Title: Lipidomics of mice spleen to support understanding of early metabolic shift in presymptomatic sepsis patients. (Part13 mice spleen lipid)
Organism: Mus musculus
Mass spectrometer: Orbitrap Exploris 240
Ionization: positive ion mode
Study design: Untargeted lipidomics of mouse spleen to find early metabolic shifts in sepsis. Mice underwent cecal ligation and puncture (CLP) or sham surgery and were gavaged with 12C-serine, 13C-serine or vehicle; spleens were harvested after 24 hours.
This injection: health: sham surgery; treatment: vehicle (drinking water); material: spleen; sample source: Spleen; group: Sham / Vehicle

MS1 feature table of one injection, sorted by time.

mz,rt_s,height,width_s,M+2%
786.477,500,7.4e5,10,-
792.493,500,4.9e5,9,-
854.461,500,4.5e5,9,-
832.295,500,3.9e5,8,67
910.219,501,1.8e6,8,77
967.288,501,4.5e5,10,-
506.493,501,3.7e5,8,-
914.201,502,5.7e5,10,29
524.504,502,4.6e5,8,-
700.235,503,3.1e6,7,46
860.617,503,1.1e6,10,19
968.257,503,6.1e5,9,-
969.259,503,6.1e5,10,53
940.229,504,5.0e5,7,82
864.231,505,3.4e5,10,-
836.198,507,5.6e5,12,61
778.538,507,6.5e5,8,-
606.510,507,3.5e5,8,-
638.270,509,3.0e6,7,37
814.560,509,2.5e6,10,14
720.584,509,4.6e5,24,-
792.553,509,1.3e6,9,15
838.560,509,8.7e5,10,16
764.521,511,3.4e5,9,-
796.528,513,4.3e5,13,15
596.169,515,2.8e6,8,42
844.622,515,3.7e5,11,-
822.599,518,8.9e5,13,17
779.615,518,6.2e5,7,17
724.528,518,6.7e5,8,-
790.572,520,1.4e6,9,-
742.575,520,1.3e6,11,-
954.154,521,4.3e6,9,80
975.082,521,4.5e5,9,-
982.185,522,1.6e6,9,88
996.201,522,8.9e5,9,89
977.082,522,4.2e5,9,33
750.544,523,3.4e6,10,14
1010.216,523,1.6e6,9,98
910.218,523,9.6e5,12,-
911.219,523,9.2e5,12,48
875.182,523,7.4e5,8,69
1074.288,523,5.3e5,9,-
976.084,523,3.8e5,9,-
700.235,524,2.3e6,14,46
852.230,524,8.0e5,11,72
880.261,526,4.2e5,13,71
711.566,528,5.7e5,9,16
760.201,530,5.8e5,8,-
766.538,532,1.2e6,11,-
932.623,532,5.6e5,8,-
761.201,532,4.4e5,9,-
878.560,532,4.1e5,9,-
742.538,534,1.4e6,11,-
816.588,535,3.8e6,13,-
800.559,535,7.8e5,9,-
1148.216,535,4.4e5,10,-
638.484,536,4.7e5,7,-
1146.216,536,3.9e5,10,-
797.616,537,3.0e6,14,-
653.454,537,1.2e6,7,16
1132.201,537,9.0e5,9,-
801.562,537,3.8e5,10,-
1160.232,538,2.1e6,9,-
632.525,538,1.6e6,7,13
637.481,538,1.1e6,8,-
768.495,538,6.2e5,10,-
830.462,538,5.3e5,11,-
660.556,538,4.9e5,6,-
1147.218,538,4.9e5,10,-
794.530,538,3.8e5,13,-
886.632,538,4.2e6,8,17
762.477,538,1.3e6,9,16
371.240,538,5.1e5,16,-
808.480,538,4.3e5,10,-
842.605,538,3.6e5,9,-
852.250,539,4.0e5,15,-
746.509,540,3.8e6,10,-
832.584,540,3.1e6,8,-
1448.049,540,2.3e6,7,43
848.557,540,8.3e5,8,23
743.501,540,3.5e5,5,-
799.604,542,6.5e5,16,-
753.586,542,2.0e6,8,-
766.573,542,1.7e6,12,-
982.312,543,1.4e6,7,74
928.249,544,3.1e6,9,32
872.556,544,6.3e5,9,33
1100.268,544,4.9e5,12,90
926.251,544,4.3e6,8,-
891.212,544,3.2e6,8,78
856.583,544,2.3e6,9,19
954.281,544,1.2e6,7,-
955.282,544,1.2e6,7,41
747.601,544,7.7e5,12,-
801.161,544,6.3e5,6,53
1474.063,544,5.9e5,8,-
968.294,544,5.4e5,7,93
1044.203,545,2.8e6,14,-
714.250,545,1.9e6,8,-
1047.200,545,1.9e6,14,31
715.252,545,1.4e6,8,32
910.220,545,8.3e5,12,69
908.239,545,5.1e5,8,-
798.599,545,1.3e6,14,-
909.227,545,8.1e5,7,-
1074.288,545,4.1e5,8,-
1458.089,547,1.7e6,7,46
1475.067,547,5.3e5,7,-
1076.288,547,4.2e5,8,-
1150.301,547,3.4e5,8,-
1478.149,547,5.5e5,5,-
754.541,548,3.1e6,9,-
1046.204,548,3.0e6,14,-
892.537,548,4.8e5,6,-
773.529,549,4.3e6,12,-
754.046,549,1.8e6,8,-
861.620,549,1.5e6,9,-
792.554,549,8.5e5,10,-
886.512,549,6.2e5,11,-
1185.306,549,5.6e5,7,-
834.498,549,4.8e5,17,-
745.558,549,2.2e6,7,-
824.542,549,1.5e6,12,-
1112.339,549,1.5e6,7,-
1490.113,549,1.4e6,8,-
1123.333,549,7.2e5,7,-
1162.300,549,6.7e5,5,-
858.601,549,4.2e5,13,-
1484.104,550,3.8e6,7,46
818.524,550,1.9e6,12,-
768.553,550,1.7e6,9,-
757.052,550,1.6e6,11,-
1121.331,550,1.2e6,7,-
1146.329,550,1.1e6,8,-
1120.321,550,1.0e6,6,-
386.762,550,9.1e5,12,-
787.539,550,8.6e5,7,-
761.533,550,7.0e5,11,-
890.529,550,6.7e5,14,-
747.062,550,5.6e5,7,-
814.513,550,5.1e5,13,-
788.495,550,3.9e5,10,-
774.526,551,1.4e6,11,-
1479.622,551,1.4e6,5,-
1154.318,551,5.9e5,7,-
803.550,551,4.4e5,8,-
860.615,551,2.5e6,9,-
203.086,551,1.3e6,12,-
807.661,551,1.2e6,11,-
1128.316,551,7.9e5,5,-
825.544,551,7.4e5,11,-
1185.809,551,6.7e5,7,-
841.527,551,6.5e5,13,-
735.503,552,2.9e6,7,-
1120.828,552,1.4e6,7,-
1147.333,552,1.3e6,8,-
1491.116,552,1.2e6,7,-
819.524,552,1.2e6,9,-
762.543,552,1.1e6,4,-
927.268,552,1.0e6,14,-
893.540,552,7.0e5,12,-
1155.322,552,5.7e5,8,-
1131.823,552,5.5e5,8,-
1162.808,552,4.4e5,7,-
961.526,553,3.4e5,7,-
822.625,553,9.0e5,9,-
473.399,553,7.1e5,9,-
780.555,553,6.9e5,10,-
775.532,553,5.7e5,10,-
838.625,554,1.6e6,12,-
546.488,554,7.9e5,9,-
772.612,555,2.4e6,10,-
490.425,555,1.5e6,8,-
792.588,555,1.2e6,12,-
532.473,555,3.3e5,7,-
594.243,555,1.6e6,8,37
518.458,556,5.9e5,8,-
1494.149,556,3.4e5,14,-
896.185,557,6.9e5,8,32
563.466,558,3.7e5,9,-
1194.818,559,1.2e6,9,-
1215.746,560,7.2e5,7,50
820.204,561,3.9e5,8,86
1222.850,562,4.1e5,9,-
862.633,563,1.2e6,11,-
776.559,564,2.4e6,22,-
760.239,564,1.5e6,11,52
944.539,564,5.4e5,16,-
706.574,564,2.0e6,10,12
761.661,564,8.3e5,11,-
920.562,564,3.3e5,16,-
726.543,566,4.1e6,10,14
851.558,566,5.2e5,14,-
818.640,566,4.6e5,16,-
1185.352,566,3.3e5,8,-
700.528,566,4.1e6,10,12
834.219,566,1.8e6,9,64
758.623,566,8.0e5,10,-
779.560,566,7.8e5,11,-
867.542,566,5.1e5,10,-
819.636,566,4.6e5,13,-
771.573,567,6.5e5,10,-
916.549,567,6.1e5,12,37
400.272,567,5.7e5,7,-
682.542,567,5.6e5,8,-
919.557,567,5.3e5,9,-
985.239,567,4.2e5,14,-
814.053,567,4.0e5,12,-
850.557,568,9.1e5,12,-
912.528,568,5.8e5,12,-
1151.863,568,4.1e5,6,-
987.546,568,3.7e5,10,-
1104.171,568,2.0e6,10,99
757.622,568,1.8e6,10,-
780.063,568,1.1e6,8,-
783.066,568,7.9e5,9,-
1161.235,568,5.2e5,10,-
840.527,568,3.9e5,14,-
760.676,569,2.5e6,14,-
844.537,569,1.4e6,14,-
813.551,569,4.3e5,10,-
731.542,569,3.8e5,8,-
224.128,570,1.1e6,496,-
804.159,570,3.9e5,11,-
304.300,570,3.8e5,15,-
986.234,570,3.3e5,14,-
818.200,570,9.0e5,10,-
399.770,570,7.9e5,12,-
1162.233,570,5.8e5,9,-
840.210,570,4.3e5,11,-
841.207,570,3.8e5,8,-
853.252,570,3.7e5,17,-
445.120,570,3.3e5,18,-
865.267,571,1.0e6,9,42
931.200,571,5.7e5,10,-
730.539,571,4.5e5,9,-
760.657,572,2.0e6,14,-
860.329,572,1.2e6,9,-
864.266,572,1.1e6,9,-
798.598,572,6.6e5,10,-
833.672,572,6.2e5,12,-
934.202,572,3.4e5,9,-
875.344,572,1.6e6,9,-
861.330,572,1.1e6,9,45
801.161,572,1.1e6,10,-
859.306,572,6.3e5,9,-
839.211,572,5.5e5,10,-
949.179,572,4.9e5,7,-
845.292,572,4.5e5,10,-
948.179,572,3.9e5,11,-
891.211,573,1.4e6,12,-
299.062,573,8.1e5,9,-
359.028,573,6.2e5,9,-
819.359,573,5.8e5,5,-
355.070,573,4.8e5,9,-
780.591,573,4.1e5,7,-
687.498,573,3.9e5,10,-
741.194,574,1.4e6,8,62
968.295,574,9.4e5,8,74
825.273,574,8.7e5,8,-
874.343,574,2.0e6,8,-
954.282,574,2.0e6,10,76
802.162,574,9.8e5,10,-
819.178,574,9.4e5,9,44
877.341,574,6.4e5,9,-
819.199,574,6.1e5,3,-
952.248,574,5.4e5,8,-
910.225,574,3.9e5,12,-
982.312,575,2.4e6,10,79
924.216,575,1.7e6,9,-
783.638,575,1.7e6,12,18
1045.204,575,1.2e6,14,-
893.213,575,1.2e6,12,-
762.546,575,9.5e5,7,-
932.203,575,5.8e5,6,-
760.512,575,5.7e5,5,-
911.221,575,3.9e5,7,-
909.232,575,3.6e5,12,-
947.180,576,4.2e5,14,-
774.541,576,3.7e5,10,-
936.305,576,5.6e5,10,-
938.304,576,4.1e5,7,-
1044.203,578,1.2e6,14,-
1000.269,578,1.2e6,10,-
1048.204,578,4.7e5,12,-
1100.267,578,4.5e5,11,95
937.307,578,4.4e5,8,-
777.562,579,1.2e6,12,-
1003.263,579,7.8e5,13,-
1028.172,580,5.3e5,20,82
596.574,580,4.7e5,6,-
1056.330,580,4.0e5,10,-
611.609,580,3.0e6,8,10
862.633,580,1.5e6,13,20
597.595,580,5.1e5,9,-
371.241,581,4.3e5,22,-
576.475,582,2.2e6,8,11
1098.013,582,1.2e6,6,41
758.570,583,9.2e5,4,-
1162.234,583,7.8e5,12,-
1160.233,583,8.0e5,10,-
1370.094,583,7.4e5,5,37
732.590,584,1.6e6,12,-
1108.168,585,1.2e6,10,26
721.551,585,6.6e5,10,-
833.087,585,5.5e5,6,-
648.463,585,5.1e5,8,-
829.576,585,4.9e5,9,-
1004.255,585,4.7e5,16,-
848.556,585,4.0e6,8,-
1104.171,586,3.0e6,8,102
1161.235,586,7.8e5,9,-
424.778,586,7.5e5,6,-
821.588,586,6.2e5,5,-
883.688,586,5.7e5,10,-
869.653,586,5.4e5,10,-
865.641,586,4.5e5,10,-
917.557,586,4.2e5,8,-
770.606,587,3.6e6,10,17
778.576,587,2.2e6,9,18
1107.169,587,1.8e6,10,-
720.549,587,1.1e6,10,-
894.556,587,1.1e6,10,-
647.457,587,9.7e5,8,-
202.653,587,4.9e5,9,-
1002.252,587,4.2e5,5,-
830.503,587,3.9e5,10,-
808.584,587,3.6e6,11,-
924.270,587,3.4e6,11,-
814.535,587,1.5e6,10,17
900.571,587,6.2e5,8,-
1132.202,587,4.5e5,11,108
790.611,587,3.8e5,10,-
824.611,587,3.4e5,11,-
203.081,588,4.7e5,12,-
966.562,588,4.7e5,7,-
994.558,588,4.1e5,11,-
824.556,589,1.0e6,10,18
702.544,589,6.2e5,17,-
929.267,589,4.3e5,7,-
868.653,589,4.2e5,12,-
810.097,589,3.8e5,5,-
686.550,589,3.4e5,8,-
203.086,589,7.8e5,13,-
840.215,590,4.5e5,9,-
908.201,590,3.4e5,10,-
858.599,591,9.8e5,10,-
890.282,591,2.1e6,10,74
877.159,591,1.5e6,10,80
881.159,591,3.4e5,7,-
901.135,592,1.4e6,7,32
899.140,592,1.2e6,8,-
818.567,592,7.0e5,9,-
862.251,592,3.5e5,9,-
950.249,593,3.7e6,10,80
915.116,593,3.2e6,9,75
893.283,593,7.8e5,10,-
920.201,593,7.7e5,9,-
859.603,593,5.4e5,9,-
921.204,593,7.8e5,9,-
909.203,593,3.4e5,6,-
692.523,594,1.0e6,10,-
809.654,595,8.2e5,11,-
1086.246,595,4.0e5,9,-
1072.234,597,7.0e5,10,90
1088.249,597,3.6e5,10,-
582.509,597,1.4e6,9,8
815.214,597,1.2e6,9,60
587.465,597,1.1e6,9,11
852.250,597,6.5e5,15,26
850.251,598,9.1e5,17,-
603.439,598,8.5e5,9,-
1100.267,598,7.3e5,11,97
739.548,598,4.7e5,14,-
796.621,599,1.3e6,21,-
782.607,601,5.1e5,13,-
750.544,604,1.8e6,13,-
1058.311,604,8.3e5,9,92
733.623,605,5.0e5,11,-
760.238,606,1.3e6,11,56
1002.247,606,1.1e6,11,84
1032.277,606,5.6e5,11,33
728.558,606,3.3e5,13,-
768.554,607,6.6e5,11,-
1044.294,608,6.1e5,13,-
967.210,608,4.9e5,7,-
586.521,608,3.9e5,9,-
748.586,609,2.2e6,11,25
794.607,609,2.1e6,10,-
1005.167,609,1.8e6,10,95
726.543,609,1.0e6,11,-
1030.280,609,9.2e5,14,-
870.553,609,7.7e5,11,-
990.190,609,6.6e5,10,63
824.557,610,1.1e6,9,-
989.186,610,5.6e5,9,-
876.572,610,3.5e5,9,-
1043.299,610,9.5e5,12,-
564.535,610,5.2e5,9,-
